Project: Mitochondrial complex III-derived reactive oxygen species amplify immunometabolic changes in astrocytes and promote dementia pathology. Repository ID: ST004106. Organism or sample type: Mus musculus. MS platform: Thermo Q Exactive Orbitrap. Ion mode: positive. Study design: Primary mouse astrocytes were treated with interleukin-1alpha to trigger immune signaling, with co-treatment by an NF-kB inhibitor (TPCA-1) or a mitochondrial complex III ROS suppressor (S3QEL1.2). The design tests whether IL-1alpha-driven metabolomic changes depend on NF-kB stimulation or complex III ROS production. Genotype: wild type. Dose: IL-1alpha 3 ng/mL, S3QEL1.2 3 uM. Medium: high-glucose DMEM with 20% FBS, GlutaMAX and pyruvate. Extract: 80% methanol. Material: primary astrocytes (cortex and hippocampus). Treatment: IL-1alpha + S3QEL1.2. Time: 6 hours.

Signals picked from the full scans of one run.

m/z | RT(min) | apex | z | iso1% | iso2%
607.057 | 10.52 | 4.3e5 | - | - | -
785.076 | 10.52 | 3.1e5 | - | - | -
549.064 | 10.52 | 2.9e5 | - | - | -
312.546 | 10.52 | 2.8e5 | - | - | -
79.449 | 10.52 | 1.4e5 | - | - | -
79.005 | 10.52 | 1.4e5 | - | - | -
172.073 | 10.54 | 3.8e5 | - | - | -
110.060 | 10.54 | 3.8e5 | - | - | -
522.119 | 10.54 | 3.7e5 | - | - | -
312.116 | 10.54 | 3.4e5 | - | - | -
152.983 | 10.54 | 2.4e5 | - | - | -
84.041 | 10.54 | 1.7e5 | - | - | -
544.101 | 10.54 | 1.5e5 | - | - | -
420.550 | 10.54 | 9.7e4 | - | - | -
85.052 | 10.55 | 4.3e5 | - | - | -
112.039 | 10.55 | 3.8e5 | - | - | -
85.028 | 10.55 | 1.9e5 | - | - | -
205.129 | 10.55 | 1.3e5 | - | - | -
185.032 | 10.57 | 5.0e5 | - | - | -
130.061 | 10.57 | 4.8e5 | - | - | -
86.060 | 10.57 | 3.6e5 | - | - | -
151.047 | 10.57 | 3.4e5 | - | - | -
74.023 | 10.57 | 3.0e5 | - | - | -
420.014 | 10.57 | 2.8e5 | - | - | -
332.095 | 10.57 | 2.3e5 | - | - | -
161.092 | 10.57 | 2.2e5 | - | - | -
606.062 | 10.57 | 9.7e4 | - | - | -
201.015 | 10.59 | 3.8e5 | - | - | -
337.050 | 10.59 | 2.0e5 | - | - | -
80.049 | 10.59 | 1.8e5 | - | - | -
78.784 | 10.59 | 1.2e5 | - | - | -
720.055 | 10.59 | 1.1e5 | - | - | -
102.078 | 10.59 | 1.0e5 | - | - | -
718.057 | 10.61 | 4.7e5 | - | - | -
147.030 | 10.61 | 4.5e5 | - | - | -
147.102 | 10.61 | 3.5e5 | - | - | -
874.072 | 10.61 | 2.7e5 | 1 | 81 | -
418.192 | 10.61 | 2.3e5 | - | - | -
392.051 | 10.61 | 2.1e5 | - | - | -
603.063 | 10.61 | 2.0e5 | - | - | -
505.047 | 10.61 | 1.8e5 | - | - | -
79.672 | 10.61 | 1.4e5 | - | - | -
88.112 | 10.63 | 1.9e5 | - | - | -
557.052 | 10.63 | 1.4e5 | - | - | -
295.000 | 10.63 | 7.3e4 | - | - | -
87.044 | 10.65 | 2.9e5 | - | - | -
294.118 | 10.67 | 2.0e5 | - | - | -
302.070 | 10.67 | 1.5e5 | - | - | -
211.012 | 10.69 | 9.2e4 | - | - | -
871.076 | 10.71 | 8.5e4 | - | - | -
127.050 | 10.71 | 7.0e4 | - | - | -
90.091 | 10.73 | 5.3e4 | - | - | -
88.076 | 10.75 | 1.2e5 | - | - | -
198.965 | 10.75 | 8.3e4 | - | - | -
608.057 | 10.75 | 7.6e4 | - | - | -
151.061 | 10.75 | 7.0e4 | - | - | -
200.962 | 10.75 | 3.9e4 | - | - | -
87.055 | 10.77 | 2.3e5 | - | - | -
116.034 | 10.77 | 2.0e5 | - | - | -
168.043 | 10.77 | 1.9e5 | - | - | -
325.112 | 10.77 | 1.2e5 | - | - | -
184.030 | 10.77 | 9.5e4 | - | - | -
185.960 | 10.77 | 9.4e4 | - | - | -
138.055 | 10.77 | 8.6e4 | - | - | -
134.081 | 10.77 | 7.2e4 | - | - | -
811.109 | 10.77 | 7.0e4 | - | - | -
360.149 | 10.79 | 5.0e5 | - | - | -
233.113 | 10.79 | 2.0e5 | - | - | -
80.948 | 10.79 | 1.5e5 | - | - | -
288.118 | 10.79 | 1.4e5 | - | - | -
198.088 | 10.79 | 8.9e4 | - | - | -
258.117 | 10.79 | 8.8e4 | - | - | -
282.064 | 10.79 | 8.1e4 | - | - | -
364.059 | 10.79 | 7.8e4 | - | - | -
226.116 | 10.79 | 3.8e4 | - | - | -
675.102 | 10.81 | 3.1e5 | 2 | 69 | -
146.045 | 10.81 | 2.6e5 | - | - | -
199.056 | 10.81 | 2.6e5 | - | - | -
542.068 | 10.81 | 2.3e5 | - | - | -
288.105 | 10.81 | 2.3e5 | - | - | -
73.789 | 10.81 | 1.7e5 | - | - | -
201.054 | 10.81 | 1.6e5 | - | - | -
122.027 | 10.81 | 1.5e5 | - | - | -
708.078 | 10.81 | 1.3e5 | - | - | -
371.550 | 10.81 | 1.2e5 | - | - | -
137.046 | 10.81 | 1.2e5 | - | - | -
350.101 | 10.81 | 1.1e5 | - | - | -
145.061 | 10.81 | 1.1e5 | - | - | -
142.050 | 10.81 | 1.1e5 | - | - | -
147.106 | 10.81 | 1.1e5 | - | - | -
105.074 | 10.81 | 9.7e4 | - | - | -
180.061 | 10.81 | 9.2e4 | - | - | -
73.788 | 10.81 | 7.2e4 | - | - | -
166.107 | 10.81 | 4.0e4 | - | - | -
155.042 | 10.83 | 4.4e5 | - | - | -
451.074 | 10.83 | 3.5e5 | 2 | 41 | -
210.087 | 10.83 | 3.3e5 | - | - | -
204.134 | 10.83 | 2.9e5 | - | - | -
320.090 | 10.83 | 2.6e5 | - | - | -
320.036 | 10.83 | 2.1e5 | - | - | -
100.076 | 10.83 | 2.0e5 | - | - | -
265.069 | 10.83 | 1.4e5 | - | - | -
148.096 | 10.83 | 1.4e5 | - | - | -
219.047 | 10.83 | 9.6e4 | - | - | -
156.592 | 10.83 | 8.9e4 | - | - | -
147.031 | 10.83 | 8.7e4 | - | - | -
209.103 | 10.83 | 7.3e4 | - | - | -
127.039 | 10.83 | 7.3e4 | - | - | -
208.075 | 10.83 | 3.7e4 | - | - | -
413.102 | 10.85 | 3.2e5 | - | - | -
901.152 | 10.85 | 2.2e5 | - | - | -
246.156 | 10.85 | 2.1e5 | - | - | -
182.033 | 10.85 | 2.0e5 | - | - | -
106.045 | 10.85 | 1.8e5 | - | - | -
77.036 | 10.85 | 1.2e5 | - | - | -
418.155 | 10.85 | 9.1e4 | - | - | -
298.053 | 10.85 | 8.5e4 | - | - | -
341.101 | 10.85 | 8.1e4 | - | - | -
112.050 | 10.85 | 8.0e4 | - | - | -
145.049 | 10.85 | 7.7e4 | - | - | -
362.083 | 10.85 | 7.2e4 | - | - | -
763.597 | 10.85 | 4.5e4 | - | - | -
244.117 | 10.85 | 3.7e4 | - | - | -
189.087 | 10.87 | 2.4e5 | - | - | -
228.111 | 10.87 | 2.3e5 | - | - | -
390.049 | 10.87 | 1.9e5 | - | - | -
273.108 | 10.87 | 1.7e5 | - | - | -
172.060 | 10.87 | 1.3e5 | - | - | -
214.067 | 10.87 | 1.3e5 | - | - | -
119.058 | 10.87 | 1.2e5 | - | - | -
181.108 | 10.87 | 1.2e5 | - | - | -
161.128 | 10.87 | 1.1e5 | - | - | -
270.148 | 10.87 | 9.7e4 | - | - | -
358.163 | 10.87 | 9.4e4 | - | - | -
136.076 | 10.87 | 9.4e4 | - | - | -
89.060 | 10.87 | 9.0e4 | - | - | -
156.066 | 10.87 | 8.2e4 | - | - | -
98.060 | 10.87 | 7.9e4 | - | - | -
185.053 | 10.87 | 4.1e4 | - | - | -
156.070 | 10.89 | 3.3e5 | - | - | -
156.070 | 10.89 | 3.3e5 | - | - | -
349.117 | 10.89 | 2.7e5 | - | - | -
182.081 | 10.89 | 2.1e5 | - | - | -
323.144 | 10.89 | 1.9e5 | - | - | -
289.048 | 10.89 | 1.5e5 | - | - | -
365.056 | 10.89 | 1.3e5 | - | - | -
364.117 | 10.89 | 1.2e5 | - | - | -
453.087 | 10.89 | 1.2e5 | - | - | -
172.071 | 10.89 | 1.2e5 | - | - | -
787.602 | 10.89 | 1.2e5 | - | - | -
170.061 | 10.89 | 1.2e5 | - | - | -
77.281 | 10.89 | 9.8e4 | - | - | -
231.064 | 10.89 | 9.8e4 | - | - | -
154.016 | 10.89 | 9.1e4 | - | - | -
272.171 | 10.89 | 8.8e4 | - | - | -
322.035 | 10.89 | 8.3e4 | - | - | -
206.102 | 10.89 | 6.6e4 | - | - | -
246.079 | 10.89 | 4.0e4 | - | - | -
239.139 | 10.91 | 4.4e5 | - | - | -
195.003 | 10.91 | 4.3e5 | - | - | -
247.166 | 10.91 | 3.5e5 | - | - | -
343.074 | 10.91 | 3.4e5 | 1 | 23 | -
105.042 | 10.91 | 2.9e5 | - | - | -
475.083 | 10.91 | 2.6e5 | - | - | -
218.150 | 10.91 | 2.4e5 | - | - | -
448.117 | 10.91 | 2.3e5 | - | - | -
703.574 | 10.91 | 2.1e5 | - | - | -
220.063 | 10.91 | 2.1e5 | - | - | -
811.602 | 10.91 | 1.6e5 | 1 | 71 | -
879.171 | 10.91 | 1.5e5 | - | - | -
294.040 | 10.91 | 1.5e5 | - | - | -
345.126 | 10.91 | 1.3e5 | - | - | -
158.165 | 10.91 | 1.3e5 | - | - | -
173.021 | 10.91 | 1.3e5 | - | - | -
312.177 | 10.91 | 1.3e5 | - | - | -
244.078 | 10.91 | 1.2e5 | - | - | -
112.087 | 10.91 | 1.1e5 | - | - | -
733.556 | 10.91 | 1.1e5 | - | - | -
217.060 | 10.91 | 9.3e4 | - | - | -
646.173 | 10.91 | 9.2e4 | - | - | -
346.124 | 10.91 | 8.2e4 | - | - | -
400.097 | 10.91 | 8.0e4 | - | - | -
392.287 | 10.91 | 7.6e4 | - | - | -
362.131 | 10.91 | 7.4e4 | - | - | -
168.076 | 10.91 | 7.4e4 | - | - | -
213.093 | 10.91 | 6.1e4 | - | - | -
175.119 | 10.93 | 4.9e5 | - | - | -
154.044 | 10.93 | 3.7e5 | - | - | -
184.027 | 10.93 | 2.6e5 | - | - | -
160.075 | 10.93 | 1.9e5 | - | - | -
440.174 | 10.93 | 1.7e5 | - | - | -
470.099 | 10.93 | 1.5e5 | - | - | -
387.051 | 10.93 | 1.5e5 | - | - | -
244.092 | 10.93 | 1.5e5 | - | - | -
389.345 | 10.93 | 1.5e5 | - | - | -
128.032 | 10.93 | 1.3e5 | - | - | -
151.047 | 10.93 | 1.2e5 | - | - | -
276.000 | 10.93 | 1.1e5 | - | - | -
159.157 | 10.93 | 1.1e5 | - | - | -
668.154 | 10.93 | 1.0e5 | - | - | -
